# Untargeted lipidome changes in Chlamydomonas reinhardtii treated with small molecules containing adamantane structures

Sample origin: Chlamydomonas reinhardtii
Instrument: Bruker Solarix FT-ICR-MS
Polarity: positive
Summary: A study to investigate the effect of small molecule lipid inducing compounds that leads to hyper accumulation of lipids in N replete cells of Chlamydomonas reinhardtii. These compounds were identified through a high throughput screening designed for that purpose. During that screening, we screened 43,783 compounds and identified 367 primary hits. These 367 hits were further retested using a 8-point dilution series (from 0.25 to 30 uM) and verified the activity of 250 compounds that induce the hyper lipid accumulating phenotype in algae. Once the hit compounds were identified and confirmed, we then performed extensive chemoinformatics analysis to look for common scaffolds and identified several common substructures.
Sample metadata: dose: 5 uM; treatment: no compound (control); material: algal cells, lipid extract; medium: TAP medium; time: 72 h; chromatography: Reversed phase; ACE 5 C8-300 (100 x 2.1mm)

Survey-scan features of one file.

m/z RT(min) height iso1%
1932.269 42.27 5.4e6 -
1923.975 42.28 2.8e6 -
646.715 42.28 2.2e6 -
646.631 42.32 2.4e6 -
1944.834 42.34 2.8e6 -
1936.442 42.38 5.9e6 -
646.585 42.38 2.0e6 -
1940.602 42.42 4.5e6 -
1932.246 42.46 5.5e6 -
1923.946 42.46 2.9e6 -
1936.411 42.49 6.0e6 -
1932.227 42.49 5.3e6 -
1928.069 42.53 4.2e6 -
1944.803 42.53 2.8e6 -
1928.036 42.57 4.4e6 -
646.564 42.57 2.4e6 -
1944.769 42.59 2.9e6 -
1923.911 42.65 2.9e6 -
1936.367 42.68 6.0e6 -
1940.560 42.68 4.7e6 -
1936.394 42.69 5.8e6 -
646.737 42.72 2.1e6 -
1923.930 42.75 2.8e6 -
646.771 42.80 2.5e6 -
647.239 42.80 2.0e6 -
1932.248 42.82 5.4e6 -
1944.824 42.85 2.8e6 -
1928.091 42.87 4.5e6 -
1923.954 42.87 3.0e6 -
1936.421 42.88 5.9e6 -
1940.615 42.90 4.6e6 -
646.813 42.94 2.6e6 -
1928.057 43.00 4.4e6 -
647.250 43.01 2.0e6 -
1928.051 43.09 4.3e6 -
646.637 43.13 2.2e6 -
646.058 43.23 2.3e6 -
646.995 43.23 2.1e6 -
646.541 43.30 2.3e6 -
646.591 43.34 2.2e6 -
1940.570 43.39 4.6e6 -
646.560 43.45 2.0e6 -
646.607 43.63 2.4e6 -
646.140 43.63 1.9e6 -
1923.913 43.73 3.0e6 -
646.939 43.75 2.1e6 -
1932.183 43.85 5.4e6 -
646.166 43.88 2.3e6 -
647.099 43.88 2.3e6 -
646.557 43.96 2.3e6 -
1936.326 44.00 6.0e6 -
646.525 44.03 2.6e6 -
646.559 44.13 2.4e6 -
647.027 44.13 2.0e6 -
1928.043 44.15 4.3e6 -
1940.579 44.21 4.6e6 -
1936.388 44.24 5.8e6 -
1944.792 44.24 2.9e6 -
1932.214 44.26 5.3e6 -
1923.871 44.38 3.0e6 -
1928.026 44.39 4.1e6 -
1932.156 44.45 5.3e6 -
1944.734 44.45 2.9e6 -
1936.331 44.46 5.9e6 -
1940.521 44.46 4.6e6 -
646.504 44.50 2.8e6 -
1932.106 44.56 5.4e6 -
646.651 44.59 2.3e6 -
647.140 44.62 2.0e6 -
1936.281 44.65 6.0e6 -
1940.473 44.69 4.6e6 -
646.559 44.73 2.4e6 71
1944.713 44.80 2.8e6 -
1940.498 44.81 4.7e6 -
646.691 44.83 2.4e6 -
1927.976 44.84 4.3e6 -
1936.306 44.86 5.9e6 -
646.151 44.86 2.1e6 -
647.106 44.91 2.0e6 -
1932.133 44.94 5.3e6 -
1940.522 45.03 4.5e6 -
1940.495 45.08 4.7e6 -
1932.134 45.10 5.3e6 -
646.707 45.12 2.5e6 -
647.174 45.12 2.0e6 -
646.783 45.13 2.8e6 -
1944.669 45.22 2.8e6 -
1940.463 45.25 4.7e6 -
1927.940 45.25 4.3e6 -
646.683 45.31 2.6e6 67
1923.841 45.34 2.9e6 -
1944.712 45.40 3.0e6 -
1923.851 45.48 2.9e6 -
1940.475 45.54 4.7e6 -
1923.816 45.57 2.8e6 -
1944.684 45.59 2.9e6 -
1940.505 45.64 4.7e6 -
1936.318 45.68 5.9e6 -
646.651 45.71 2.1e6 -
1928.020 45.77 4.1e6 -
1923.883 45.77 2.9e6 -
646.101 45.78 2.2e6 -
646.547 45.82 2.5e6 -
1940.541 45.83 4.6e6 -
1932.172 45.84 5.4e6 -
1936.346 45.92 5.9e6 -
1936.310 46.04 5.8e6 -
647.121 46.05 2.0e6 -
1932.136 46.06 5.3e6 -
1940.502 46.06 4.5e6 -
1928.005 46.18 4.2e6 -
1932.160 46.19 5.2e6 -
1923.867 46.19 2.8e6 -
1936.334 46.20 5.8e6 -
647.138 46.22 2.0e6 -
1940.524 46.24 4.5e6 -
1944.719 46.28 2.9e6 -
1923.846 46.28 2.8e6 -
1944.676 46.34 2.9e6 -
646.819 46.40 2.4e6 -
647.288 46.40 2.0e6 -
646.475 46.47 2.0e6 -
1940.468 46.57 4.8e6 -
646.854 46.61 2.7e6 -
647.324 46.61 2.2e6 -
1923.809 46.75 2.9e6 -
647.306 46.79 2.3e6 -
646.264 46.86 2.1e6 -
1932.106 46.88 5.5e6 -
647.249 46.88 2.1e6 -
1936.339 46.92 5.9e6 -
1940.535 46.92 4.6e6 -
1928.008 46.92 4.2e6 -
1944.740 46.94 2.8e6 -
646.914 47.04 2.6e6 -
1923.838 47.05 2.8e6 -
1923.869 47.12 2.9e6 -
1936.333 47.14 6.0e6 -
1940.525 47.14 4.7e6 -
646.804 47.15 2.7e6 -
646.335 47.15 2.1e6 -
1944.740 47.16 2.9e6 -
646.816 47.16 2.7e6 -
1944.730 47.30 3.0e6 -
647.383 47.38 2.2e6 -
1932.156 47.49 5.5e6 -
646.932 47.50 2.1e6 -
1928.002 47.53 4.4e6 -
646.395 47.62 2.0e6 122
1944.705 47.70 3.0e6 -
647.029 47.71 2.0e6 -
647.460 47.75 2.0e6 -
647.068 47.79 3.0e6 -
646.942 47.83 2.6e6 -
1923.841 47.86 3.0e6 -
1936.303 47.88 5.9e6 -
1932.130 47.88 5.4e6 -
646.826 47.89 2.4e6 -
646.359 47.89 1.9e6 -
1932.181 48.00 5.4e6 -
1940.546 48.08 4.7e6 -
1923.885 48.08 2.9e6 -
1944.766 48.09 2.9e6 -
1923.909 48.11 2.8e6 -
647.219 48.13 2.2e6 -
1936.354 48.14 6.0e6 -
1928.024 48.14 4.3e6 -
1928.002 48.26 4.3e6 -
1932.158 48.31 5.4e6 -
1944.734 48.31 2.9e6 -
1944.763 48.34 2.7e6 -
1936.363 48.38 5.8e6 -
1928.035 48.38 4.4e6 -
1932.189 48.40 5.5e6 -
1940.555 48.41 4.6e6 -
645.972 48.42 2.2e6 -
646.902 48.42 2.0e6 -
646.425 48.43 2.9e6 -
646.890 48.43 2.2e6 -
645.959 48.43 2.2e6 -
1928.007 48.44 4.3e6 -
1944.734 48.49 2.9e6 -
1932.162 48.51 5.4e6 -
1940.586 48.64 4.6e6 -
1928.065 48.67 4.2e6 -
1944.797 48.72 2.7e6 -
1936.395 48.74 5.9e6 -
1923.928 48.75 2.9e6 -
646.551 48.79 2.0e6 -
646.978 48.82 2.1e6 -
646.508 48.84 2.5e6 -
1936.365 48.95 5.9e6 -
1940.561 48.96 4.7e6 -
1923.900 49.11 2.9e6 -
1944.771 49.13 2.8e6 -
1944.751 49.18 2.7e6 -
646.427 49.19 2.5e6 -
646.450 49.21 2.2e6 -
646.918 49.21 2.0e6 -
646.501 49.22 1.9e6 -
1932.174 49.23 5.3e6 -
1928.037 49.23 4.3e6 -
1940.503 49.28 4.7e6 -
1944.725 49.35 2.9e6 -
646.447 49.39 2.6e6 -
646.912 49.39 2.1e6 -
1923.875 49.40 2.8e6 -
1927.994 49.49 4.4e6 -
1923.859 49.50 2.9e6 -
1936.322 49.51 6.0e6 -
646.434 49.67 2.6e6 -
1936.383 49.69 5.9e6 -
1940.581 49.70 4.6e6 -
1928.052 49.70 4.1e6 -
1923.919 49.75 2.8e6 -
1923.897 49.79 2.9e6 -
1944.789 49.80 2.8e6 -
646.850 49.86 2.0e6 -
1932.215 49.91 5.4e6 -
1928.061 49.93 4.2e6 -
1923.921 49.94 3.0e6 -
646.443 49.95 2.7e6 -
645.980 49.95 2.1e6 -
1940.539 50.11 4.5e6 -
1928.010 50.11 4.1e6 -
1923.878 50.12 2.8e6 -
1940.503 50.16 4.7e6 -
646.736 50.23 2.1e6 -
1932.135 50.25 5.3e6 -
1927.977 50.34 4.2e6 -
646.481 50.35 2.8e6 -
646.946 50.35 2.3e6 -
1944.702 50.45 3.0e6 -
646.964 50.45 2.0e6 -
1923.839 50.47 3.0e6 -
646.492 50.48 2.6e6 -
646.904 50.53 2.1e6 -
645.969 50.53 2.0e6 -
1927.969 50.66 4.3e6 -
1936.316 50.72 5.9e6 -
1932.125 51.00 5.4e6 -
646.906 51.07 2.2e6 -
646.846 51.30 2.0e6 -
646.972 51.38 2.3e6 -
646.872 51.46 2.1e6 -
1940.489 51.47 4.8e6 -
646.966 51.51 2.9e6 -
647.432 51.51 2.2e6 -
1923.815 51.59 2.8e6 -
1936.292 51.63 6.0e6 -
1923.793 51.67 3.0e6 -
646.887 51.71 2.5e6 -
646.930 51.78 2.2e6 -
646.908 51.84 2.4e6 -
647.371 51.84 1.9e6 -
646.414 51.88 1.9e6 -
1932.087 51.92 5.4e6 -
1944.665 51.92 3.0e6 -
1927.929 51.94 4.2e6 -
1923.783 51.95 3.0e6 -
646.929 52.02 2.2e6 -
1936.291 52.08 5.9e6 -
1923.818 52.08 3.0e6 -
1940.482 52.11 4.5e6 -
1932.124 52.12 5.2e6 -
646.970 52.12 2.2e6 -
646.956 52.17 2.6e6 -
647.427 52.17 2.2e6 -
646.937 52.21 2.4e6 -
646.471 52.21 1.9e6 -
1936.279 52.28 5.9e6 -
646.952 52.29 2.0e6 -
1923.826 52.37 2.8e6 -
1944.697 52.37 2.7e6 -
647.379 52.38 2.1e6 -
1927.955 52.40 4.2e6 -
1940.486 52.41 4.5e6 -
647.048 52.46 2.1e6 -
1923.794 52.47 2.8e6 -
647.472 52.49 2.4e6 -
646.972 52.52 2.0e6 -
1944.661 52.56 2.9e6 -
1923.830 52.62 2.8e6 -
1927.965 52.67 4.1e6 -
1923.809 52.70 2.9e6 -
647.516 52.70 2.0e6 -
1940.473 52.76 4.6e6 -
1944.675 52.82 2.9e6 -
1927.930 52.90 4.2e6 -
646.968 52.90 2.7e6 -
1944.668 52.91 2.8e6 -
647.479 53.02 2.2e6 -
1944.682 53.10 3.0e6 -
1923.815 53.19 3.1e6 -
646.965 53.19 2.6e6 45
647.434 53.19 2.0e6 -
646.499 53.19 1.9e6 78
1944.716 53.23 3.0e6 -
647.409 53.26 2.0e6 -
646.476 53.26 2.0e6 28
1936.283 53.27 5.9e6 -
1923.853 53.29 3.0e6 -
1927.952 53.32 4.2e6 -
647.243 53.41 2.2e6 -
646.308 53.42 1.9e6 93
646.766 53.54 2.9e6 -
646.729 53.55 2.7e6 86
647.199 53.55 2.1e6 -
646.262 53.55 2.0e6 -
646.750 53.58 2.3e6 -
1927.994 53.61 4.2e6 -
1932.149 53.64 5.4e6 -
646.653 53.65 2.2e6 -
1923.857 53.78 3.0e6 -
646.879 53.84 2.4e6 -
1944.724 53.91 3.0e6 -
646.435 54.00 1.9e6 -
1928.008 54.08 4.4e6 -
1932.164 54.15 5.4e6 -
1944.740 54.23 3.0e6 -
1936.336 54.30 6.0e6 -
646.826 54.30 2.8e6 -
1936.369 54.51 5.9e6 -
1923.904 54.52 3.0e6 -
646.857 54.54 2.6e6 83
1932.156 54.55 5.4e6 -
1944.729 54.55 3.0e6 -
646.891 54.55 2.8e6 -
1936.329 54.59 5.9e6 -
1932.195 54.67 5.4e6 -
1944.769 54.81 3.0e6 -
1928.041 54.84 4.2e6 -
646.938 54.84 2.5e6 -
646.475 54.85 1.9e6 -
647.141 54.96 2.8e6 -
646.675 54.96 2.2e6 -
647.059 54.97 2.0e6 -
647.190 55.03 2.8e6 -
1928.046 55.05 4.2e6 -
647.384 55.06 2.0e6 -
1936.376 55.11 5.8e6 -
646.538 55.17 1.9e6 -
1932.203 55.19 5.3e6 -
1940.558 55.27 4.8e6 -
1936.356 55.28 6.0e6 -
1944.754 55.28 3.1e6 -
1923.884 55.47 2.8e6 -
646.948 55.48 2.5e6 -
1928.051 55.55 4.3e6 -
1923.912 55.55 3.0e6 -
1936.390 55.57 6.0e6 -
1940.576 55.57 4.7e6 -
1923.933 55.70 2.9e6 -
647.469 55.75 2.0e6 -
1944.808 55.80 2.9e6 -
1936.405 55.82 6.0e6 -
1940.597 55.82 4.7e6 -
1932.192 55.89 5.3e6 -
646.841 55.94 2.3e6 -
1932.230 55.95 5.4e6 -
1940.547 56.01 4.6e6 -
1944.776 56.17 2.9e6 -
647.592 56.18 2.2e6 -
646.659 56.18 2.2e6 91
647.068 56.21 2.5e6 -
1940.551 56.45 4.6e6 -
1940.522 56.58 4.6e6 -
1928.014 56.66 4.2e6 -
1944.750 56.66 3.0e6 -
1923.857 56.66 2.9e6 -
1944.691 56.74 3.1e6 -
1936.287 56.77 6.1e6 -
1923.805 56.80 3.0e6 -
648.012 56.88 2.3e6 -
1936.247 56.89 6.1e6 -
1932.072 56.89 5.4e6 -
1940.442 56.89 4.6e6 -
1927.917 56.89 4.3e6 -
1944.652 56.89 2.9e6 -
1923.775 56.92 3.0e6 -
648.527 57.08 2.0e6 -
1932.090 57.11 5.4e6 -
648.164 57.16 2.2e6 73
1936.265 57.18 6.1e6 -
1940.469 57.18 4.6e6 -
648.006 57.23 2.0e6 -
1944.666 57.29 3.0e6 -
1940.434 57.43 4.7e6 -
648.383 57.43 2.0e6 -
647.448 57.43 2.0e6 -
1944.646 57.61 3.0e6 -
647.903 57.62 2.8e6 -
647.955 57.67 2.0e6 -
1923.769 57.68 3.0e6 -
1927.911 57.69 4.1e6 -
648.453 57.72 2.4e6 -
1923.795 57.77 3.0e6 -
1936.266 57.87 5.9e6 -
1932.091 57.89 5.3e6 -
1927.935 57.93 4.1e6 -
